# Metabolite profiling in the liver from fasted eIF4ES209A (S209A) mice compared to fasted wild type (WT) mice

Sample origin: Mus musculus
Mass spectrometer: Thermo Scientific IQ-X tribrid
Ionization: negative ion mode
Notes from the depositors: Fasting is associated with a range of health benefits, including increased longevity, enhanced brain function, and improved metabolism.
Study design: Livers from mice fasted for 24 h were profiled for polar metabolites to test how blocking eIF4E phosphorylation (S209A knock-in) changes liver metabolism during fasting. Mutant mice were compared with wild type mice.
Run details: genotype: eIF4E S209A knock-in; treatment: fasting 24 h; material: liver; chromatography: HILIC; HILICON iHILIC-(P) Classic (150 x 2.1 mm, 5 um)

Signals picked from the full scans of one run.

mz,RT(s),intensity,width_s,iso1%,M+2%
297.244,187,1.0e4,16,-,-
311.169,187,9.9e3,20,-,-
132.923,187,9.7e3,69,-,-
790.537,187,9.2e3,21,-,-
254.140,187,9.1e3,15,-,-
210.113,187,8.8e3,24,-,-
192.103,187,8.8e3,31,-,-
175.097,187,8.7e3,20,-,-
220.147,187,8.7e3,18,-,-
269.103,187,8.7e3,31,-,-
241.217,187,8.4e3,18,-,-
104.025,187,8.3e3,35,-,-
407.280,187,8.2e3,17,-,-
109.029,187,8.1e3,65,-,-
206.163,187,8.0e3,20,-,-
452.278,187,7.7e3,16,-,-
259.082,187,7.7e3,66,-,-
300.652,189,6.2e4,16,-,-
90.010,189,5.0e4,88,-,-
100.040,189,3.3e4,38,-,-
251.104,189,2.3e4,12,-,-
139.938,189,1.9e4,38,-,-
122.025,189,1.9e4,90,-,-
98.967,189,1.6e4,78,-,-
123.056,189,1.5e4,54,-,-
182.988,189,1.4e4,16,-,-
118.051,189,1.4e4,43,-,-
143.119,189,1.3e4,10,-,-
95.980,189,1.2e4,34,-,-
270.073,189,1.2e4,10,-,-
185.112,189,1.2e4,40,-,-
99.020,189,1.1e4,38,-,-
126.031,189,1.0e4,32,-,-
224.129,189,9.6e3,11,-,-
93.009,189,9.6e3,69,-,-
210.075,189,9.5e3,12,-,-
171.006,189,8.3e3,65,-,-
115.051,189,8.0e3,20,-,-
178.942,189,7.6e3,31,-,-
377.106,190,1.2e5,12,14,9
460.176,190,8.3e4,16,28,-
355.025,190,5.5e4,9,-,-
101.061,190,5.5e4,16,-,-
194.049,190,4.6e4,10,-,-
210.088,190,3.9e4,15,-,-
79.957,190,3.9e4,13,-,-
333.043,190,3.3e4,7,-,-
356.029,190,2.9e4,9,-,-
265.943,190,2.5e4,7,-,-
290.063,190,2.4e4,7,-,-
148.007,190,2.4e4,12,-,-
95.025,190,2.3e4,102,-,-
358.045,190,2.0e4,6,-,-
106.981,190,1.9e4,9,-,-
370.999,190,1.8e4,6,-,-
309.095,190,1.6e4,14,-,-
284.268,190,1.5e4,18,-,-
94.030,190,1.5e4,38,-,-
281.089,190,1.4e4,7,-,-
97.041,190,1.2e4,38,-,-
116.025,190,1.1e4,43,-,-
203.974,190,1.0e4,6,-,-
88.004,190,1.0e4,80,-,-
118.041,190,1.0e4,54,-,-
399.144,190,1.0e4,7,-,-
144.975,190,9.9e3,68,-,-
178.054,190,9.6e3,35,-,-
177.092,190,9.6e3,15,-,-
139.897,190,9.2e3,15,-,-
344.150,190,8.6e3,21,-,-
304.130,190,8.1e3,10,-,-
799.560,190,8.1e3,18,-,-
215.838,191,1.1e5,9,-,-
98.025,191,1.1e5,100,-,-
250.995,191,7.3e4,9,-,-
236.005,191,6.3e4,10,-,-
217.836,191,5.8e4,7,-,-
316.739,191,5.1e4,6,-,-
167.017,191,4.4e4,6,-,-
314.136,191,3.6e4,15,-,-
295.228,191,3.2e4,16,-,-
84.009,191,2.3e4,17,-,-
162.982,191,2.1e4,17,-,-
231.098,191,2.0e4,13,-,-
295.115,191,1.7e4,9,-,-
219.044,191,1.5e4,15,-,-
226.801,191,1.5e4,6,-,-
226.830,191,1.3e4,6,-,-
766.538,191,1.2e4,20,-,-
266.969,191,1.2e4,6,-,-
627.201,191,1.1e4,6,-,-
183.103,191,1.1e4,32,-,-
228.125,191,1.1e4,15,-,-
251.032,191,1.0e4,7,-,-
740.522,191,8.4e3,41,-,-
168.058,191,8.2e3,35,-,-
817.542,191,8.2e3,13,-,-
304.770,191,8.2e3,6,-,-
306.768,191,8.0e3,6,-,-
481.161,191,7.6e3,6,-,-
104.043,193,9.3e4,4,-,-
173.093,193,9.0e4,10,-,-
273.076,193,8.9e4,7,-,-
146.966,193,5.7e4,9,-,-
71.014,193,4.7e4,15,-,-
152.535,193,4.1e4,18,-,-
147.066,193,3.8e4,12,-,-
166.009,193,3.5e4,7,-,-
161.914,193,3.4e4,7,-,-
224.803,193,2.6e4,7,-,-
157.087,193,2.5e4,16,-,-
385.129,193,2.4e4,10,-,-
272.096,193,1.8e4,13,-,-
301.154,193,1.7e4,15,-,-
566.113,193,1.1e4,7,-,-
123.989,193,1.0e4,6,-,-
557.328,193,9.6e3,9,-,-
432.181,193,9.4e3,24,-,-
160.077,193,9.1e3,21,-,-
211.109,193,7.7e3,24,-,-
109.041,194,1.5e4,75,-,-
303.081,194,1.3e4,7,-,-
243.617,194,9.4e3,29,-,-
227.129,196,5.3e4,12,12,-
113.061,196,3.4e4,18,-,-
145.051,196,2.6e4,12,-,-
219.087,196,2.4e4,10,-,-
111.938,196,1.3e4,66,-,-
218.122,196,1.1e4,12,-,-
112.015,196,7.8e3,9,-,-
429.191,197,3.3e4,11,18,-
269.139,197,3.3e4,12,-,-
318.029,197,2.9e4,12,-,-
104.047,197,2.5e4,6,-,-
146.082,197,2.5e4,10,-,-
240.086,197,2.4e4,10,-,-
257.078,197,1.7e4,7,-,-
158.046,197,1.3e4,10,-,-
235.076,197,1.1e4,15,-,-
290.115,197,1.0e4,10,-,-
180.042,197,8.7e3,10,-,-
870.586,197,8.5e3,7,-,-
437.214,199,8.2e4,9,17,-
190.018,199,6.9e4,14,-,-
112.040,199,4.4e4,40,-,-
103.317,199,1.7e4,9,-,-
102.764,199,1.5e4,9,-,-
330.137,199,1.0e4,9,-,-
215.073,200,7.8e4,11,9,-
214.077,200,2.1e4,9,-,-
445.200,200,1.2e4,8,-,-
203.104,202,6.4e4,14,-,-
201.088,202,9.2e3,17,-,-
103.044,204,9.8e4,15,-,-
196.028,204,5.5e4,12,-,-
90.028,204,4.1e4,5,-,-
91.030,204,2.5e4,8,-,-
103.048,204,1.7e4,14,-,-
91.022,205,9.0e4,14,-,-
103.047,205,2.6e4,15,-,-
190.072,205,8.0e3,14,-,-
201.057,207,1.1e5,8,9,-
200.061,207,2.7e4,8,-,-
178.025,207,9.1e3,6,-,-
169.062,208,1.7e4,14,-,-
196.073,210,1.4e4,15,-,-
200.000,210,1.1e4,12,-,-
389.106,210,8.9e3,12,-,-
251.078,210,7.6e3,11,-,-
89.028,213,1.1e5,14,-,-
87.009,213,7.0e4,8,-,-
221.012,213,6.7e4,9,-,-
238.087,213,3.3e4,12,-,-
89.032,213,3.2e4,6,-,-
89.030,213,2.9e4,15,-,-
281.114,213,8.8e3,20,-,-
186.045,214,8.8e4,11,7,30
71.014,214,2.8e4,8,-,-
300.112,214,1.5e4,9,-,-
204.033,216,1.5e4,14,-,-
89.246,216,1.2e4,11,-,-
88.803,216,1.1e4,11,-,-
249.063,217,1.0e5,14,11,-
487.237,217,4.2e4,34,29,-
243.115,217,2.9e4,34,-,-
165.005,217,1.5e4,11,-,-
408.119,217,1.0e4,9,-,-
198.029,217,8.7e3,11,-,-
154.026,219,1.9e4,11,-,-
240.100,220,1.7e4,15,-,-
481.208,220,1.2e4,23,-,-
204.088,220,8.0e3,9,-,-
114.936,222,1.1e5,8,-,-
255.089,222,8.7e4,12,13,-
116.035,222,4.0e4,11,-,-
101.061,222,2.4e4,51,-,-
305.118,222,8.0e3,9,-,-
112.986,224,1.3e5,81,-,-
217.035,224,7.6e4,8,10,-
147.066,224,2.6e4,11,-,-
231.099,224,2.5e4,9,-,-
103.043,224,1.8e4,6,-,-
109.942,224,1.6e4,50,-,-
175.025,224,1.3e4,11,-,-
158.119,224,9.8e3,8,-,-
604.327,224,8.0e3,16,-,-
94.001,224,7.7e3,50,-,-
111.938,224,7.5e3,48,-,-
87.045,225,7.3e4,22,-,-
253.131,225,7.0e4,12,11,-
174.077,225,3.6e4,9,-,-
472.162,225,2.9e4,9,19,-
201.088,225,2.8e4,9,-,-
250.039,225,1.5e4,12,-,-
154.051,225,1.1e4,16,-,-
375.131,225,1.0e4,12,-,-
129.092,225,8.5e3,123,-,-
244.130,227,1.3e5,11,10,-
150.023,227,3.8e4,9,-,-
458.160,227,2.4e4,17,20,-
130.051,227,1.7e4,14,-,-
170.082,227,1.1e4,47,-,-
243.081,227,7.8e3,8,-,-
134.041,228,4.2e4,15,-,-
232.119,228,2.7e4,9,-,-
399.100,228,1.9e4,16,-,-
173.020,228,1.8e4,11,-,-
236.079,228,1.6e4,11,-,-
354.142,228,9.1e3,9,-,-
356.121,228,8.9e3,9,-,-
73.029,230,1.3e5,11,-,-
134.042,230,5.1e4,11,-,-
329.085,230,3.1e4,12,-,-
215.042,230,2.8e4,9,-,-
331.077,230,2.3e4,14,-,-
134.039,230,2.3e4,9,-,-
276.102,230,2.0e4,12,-,-
436.195,230,1.7e4,14,29,-
249.008,230,1.4e4,9,-,-
183.016,230,1.3e4,9,-,-
504.221,230,1.3e4,11,-,-
134.037,230,1.2e4,14,-,-
199.072,230,1.1e4,11,-,-
164.035,230,1.0e4,12,-,-
571.142,230,9.1e3,9,-,-
347.051,230,8.0e3,9,-,-
477.177,231,8.1e4,15,23,-
288.071,231,7.6e4,15,11,-
326.111,231,7.1e4,12,13,-
107.036,231,4.6e4,12,-,-
541.172,231,2.9e4,11,23,-
555.168,231,2.9e4,12,22,-
312.095,231,2.7e4,12,-,-
124.007,231,2.2e4,14,-,-
364.067,231,2.1e4,11,-,-
164.072,231,1.8e4,12,-,-
262.087,231,1.8e4,14,-,-
437.087,231,1.8e4,12,-,-
433.151,231,1.7e4,14,-,-
313.090,231,1.7e4,12,-,-
288.120,231,1.5e4,15,-,-
230.103,231,1.4e4,20,-,-
304.046,231,1.3e4,15,-,-
214.523,231,1.2e4,8,-,-
236.093,231,1.0e4,12,-,-
294.084,231,9.6e3,12,-,-
332.061,231,9.4e3,15,-,-
186.518,231,8.9e3,9,-,-
308.058,231,8.4e3,34,-,-
140.986,233,6.9e4,9,-,-
166.018,233,6.1e4,17,-,-
192.034,233,2.8e4,11,-,-
269.067,233,2.0e4,11,-,-
455.133,233,1.6e4,15,-,-
259.130,233,1.1e4,11,-,-
163.018,233,1.1e4,14,-,-
540.176,233,8.8e3,9,-,-
499.159,233,8.0e3,15,-,-
210.044,233,7.9e3,11,-,-
134.050,234,8.8e4,9,-,-
366.015,234,2.7e4,14,17,-
466.134,234,9.3e3,6,-,-
149.046,236,8.2e4,12,-,-
223.039,236,6.6e4,9,7,-
134.053,236,5.3e4,12,-,-
255.099,236,2.3e4,11,-,-
151.995,236,1.9e4,8,-,-
202.072,236,1.6e4,14,-,-
139.051,236,1.3e4,14,-,-
296.617,236,1.1e4,19,-,-
107.923,238,5.6e4,17,-,-
79.957,238,3.5e4,11,-,-
112.040,238,2.6e4,16,-,-
106.981,238,2.6e4,9,-,-
216.854,238,1.8e4,17,-,-
153.002,238,1.7e4,9,-,-
251.104,238,1.3e4,17,-,-
108.423,238,1.1e4,9,-,-
123.056,238,1.0e4,45,-,-
173.093,238,8.3e3,17,-,-
184.073,239,4.2e4,11,-,-
75.009,239,3.2e4,17,-,-
157.062,239,3.1e4,12,-,-
117.056,239,3.0e4,14,-,-
363.090,239,1.9e4,9,-,-
113.072,239,1.1e4,11,-,-
112.999,239,9.8e3,14,-,-
173.984,239,9.1e3,8,-,-
107.061,241,1.1e5,12,-,-
172.062,241,2.3e4,14,-,-
349.162,241,2.0e4,20,-,-
173.009,241,1.5e4,11,-,-
107.562,241,1.3e4,12,-,-
175.098,241,1.1e4,12,-,-
603.278,241,8.4e3,22,-,-
427.158,242,1.6e4,9,-,-
144.030,242,1.5e4,12,-,-
93.019,242,1.3e4,50,-,-
148.062,242,1.1e4,12,-,-
117.039,244,1.6e4,8,-,-
235.082,245,8.6e4,11,10,-
162.023,245,3.2e4,9,16,-
371.149,245,2.3e4,9,-,-
92.022,245,2.0e4,121,-,-
72.993,245,2.0e4,16,-,-
185.046,245,2.0e4,48,-,-
259.987,245,1.5e4,8,-,-
127.076,245,1.3e4,47,-,-
135.895,245,1.3e4,17,-,-
193.072,245,1.0e4,9,-,-
616.291,245,9.9e3,34,-,-
334.078,245,7.6e3,6,-,-
109.004,245,7.6e3,78,-,-
91.030,247,1.2e5,48,-,-
114.936,247,1.1e5,26,-,-
134.895,247,1.1e5,17,-,-
574.280,247,8.2e4,19,35,-
240.124,247,8.1e4,8,13,-
143.035,247,6.1e4,50,-,-
121.041,247,5.6e4,123,-,-
146.046,247,5.1e4,11,-,-
229.083,247,4.3e4,9,-,-
306.077,247,4.2e4,25,12,-
74.991,247,4.0e4,48,-,-
514.284,247,3.9e4,26,-,-
286.637,247,3.7e4,9,34,-
136.892,247,3.6e4,17,-,-
85.004,247,3.1e4,48,-,-
90.010,247,3.0e4,123,-,-
142.051,247,3.0e4,14,-,-
225.113,247,2.8e4,11,-,-
136.552,247,2.6e4,9,-,-
115.076,247,2.5e4,123,-,-
122.072,247,2.1e4,40,-,-
84.045,247,2.1e4,9,-,-
145.062,247,2.1e4,9,-,-
86.025,247,2.1e4,36,-,-
135.971,247,2.0e4,82,-,-
267.197,247,1.9e4,17,-,-
96.960,247,1.7e4,39,-,-
187.061,247,1.7e4,44,-,-
206.047,247,1.7e4,12,-,-
485.200,247,1.7e4,8,-,-
296.094,247,1.7e4,9,-,-
204.045,247,1.6e4,11,-,-
190.965,247,1.5e4,6,-,-
171.103,247,1.5e4,23,-,-
235.170,247,1.4e4,34,-,-
188.093,247,1.4e4,39,-,-
156.067,247,1.4e4,33,-,-
270.101,247,1.3e4,20,-,-
139.938,247,1.1e4,76,-,-
143.108,247,1.1e4,123,-,-
123.045,247,1.1e4,123,-,-
867.558,247,1.1e4,16,51,-
165.056,247,1.1e4,93,-,-
296.114,247,1.1e4,26,-,-
152.072,247,1.1e4,65,-,-
208.986,247,9.7e3,20,-,-
254.090,247,9.6e3,37,-,-
941.456,247,9.3e3,12,-,-
171.139,247,8.7e3,20,-,-
162.982,247,8.5e3,51,-,-
308.650,247,8.3e3,23,-,-
143.916,247,8.2e3,9,-,-
203.056,247,8.1e3,20,-,-
136.943,247,7.8e3,45,-,-
99.926,247,7.8e3,28,-,-
194.119,247,7.7e3,42,-,-
136.948,247,7.6e3,31,-,-
820.565,247,7.5e3,16,-,-
326.125,248,1.2e5,11,16,-
404.131,248,1.0e5,6,-,-
137.036,248,6.8e4,11,-,-
159.030,248,6.0e4,9,-,-
122.976,248,5.9e4,44,-,-
115.040,248,4.5e4,16,-,-
379.172,248,3.7e4,12,-,-
324.094,248,3.7e4,9,-,-
217.083,248,3.5e4,9,-,-
